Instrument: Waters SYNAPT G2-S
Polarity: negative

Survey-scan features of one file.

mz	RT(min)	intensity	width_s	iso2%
534.867	6.27	2.1e2	12	-
481.028	6.29	6.3e2	3	-
339.037	6.29	5.9e2	4	-
549.014	6.29	4.4e2	5	-
169.087	6.29	3.5e2	19	-
269.045	6.29	3.5e2	12	-
293.102	6.29	3.0e2	5	-
368.889	6.29	2.9e2	11	-
388.912	6.29	2.9e2	15	-
617.003	6.29	2.7e2	5	-
311.113	6.29	2.7e2	14	-
246.921	6.29	2.3e2	31	-
252.937	6.29	2.2e2	18	-
271.050	6.31	1.1e3	5	-
413.041	6.31	8.2e2	5	-
89.025	6.31	4.2e2	34	-
614.264	6.31	3.0e2	19	-
360.973	6.31	2.5e2	6	-
476.836	6.31	2.0e2	7	-
656.878	6.32	3.8e2	9	-
262.927	6.32	3.7e2	31	-
240.928	6.32	2.8e2	33	-
460.871	6.32	2.6e2	34	-
243.948	6.32	2.0e2	7	-
171.103	6.34	1.0e3	5	-
239.090	6.34	7.5e2	5	-
114.990	6.34	3.9e2	38	-
243.124	6.34	3.2e2	4	-
722.830	6.34	2.9e2	27	-
442.895	6.34	2.8e2	11	-
138.020	6.34	2.3e2	6	-
578.869	6.34	2.3e2	15	-
269.102	6.34	2.2e2	16	-
250.966	6.34	2.2e2	33	-
594.232	6.36	4.3e2	10	-
213.055	6.36	3.2e2	8	-
254.917	6.36	2.6e2	24	-
309.133	6.36	2.2e2	14	-
145.087	6.38	6.2e2	11	-
444.866	6.38	3.0e2	30	-
146.939	6.38	2.3e2	29	-
562.896	6.38	2.2e2	12	-
324.896	6.38	2.0e2	23	-
379.921	6.38	2.0e2	17	-
360.913	6.39	6.6e2	42	-
213.075	6.39	4.2e2	6	-
660.860	6.39	3.4e2	18	-
616.225	6.39	2.7e2	10	-
292.892	6.41	4.2e2	23	-
351.249	6.41	3.1e2	18	-
240.871	6.41	2.9e2	20	-
524.301	6.41	2.8e2	7	-
582.269	6.44	8.7e2	6	-
528.859	6.44	3.0e2	7	-
358.936	6.44	2.5e2	15	-
604.870	6.44	2.4e2	19	-
244.885	6.44	2.3e2	12	-
234.872	6.44	2.2e2	51	-
211.097	6.44	2.2e2	29	-
175.960	6.46	6.3e2	20	-
440.888	6.47	3.9e2	27	-
335.149	6.47	2.6e2	40	-
612.242	6.49	7.1e2	26	-
333.134	6.49	2.9e2	17	-
744.556	6.49	2.1e2	12	-
281.140	6.51	2.8e2	16	-
250.964	6.51	2.5e2	18	-
213.113	6.51	2.3e2	4	-
620.246	6.51	2.3e2	4	-
670.843	6.51	2.1e2	17	-
281.250	6.52	2.9e2	7	-
199.097	6.52	2.6e2	12	-
157.087	6.54	5.4e2	8	-
244.887	6.54	3.2e2	16	-
225.074	6.54	2.7e2	18	-
428.905	6.56	2.4e2	8	-
184.877	6.56	2.0e2	21	-
218.982	6.58	3.8e2	27	-
178.949	6.58	3.3e2	34	-
602.864	6.58	2.1e2	11	-
596.248	6.59	4.7e2	35	-
265.107	6.59	4.1e2	5	-
313.127	6.59	3.1e2	25	-
226.966	6.59	2.2e2	27	-
614.265	6.59	2.1e2	13	-
686.813	6.59	2.0e2	12	-
802.558	6.62	7.2e2	26	-
134.007	6.62	5.2e2	6	-
196.026	6.62	2.7e2	16	-
560.227	6.62	2.3e2	10	-
344.876	6.62	2.1e2	22	-
826.562	6.64	3.5e2	17	-
588.268	6.64	3.4e2	4	-
326.903	6.64	2.9e2	29	-
274.881	6.64	2.7e2	52	-
309.101	6.66	5.0e2	9	-
254.907	6.66	3.2e2	35	-
299.150	6.66	2.3e2	10	-
578.236	6.67	5.8e2	21	-
392.884	6.67	3.9e2	21	-
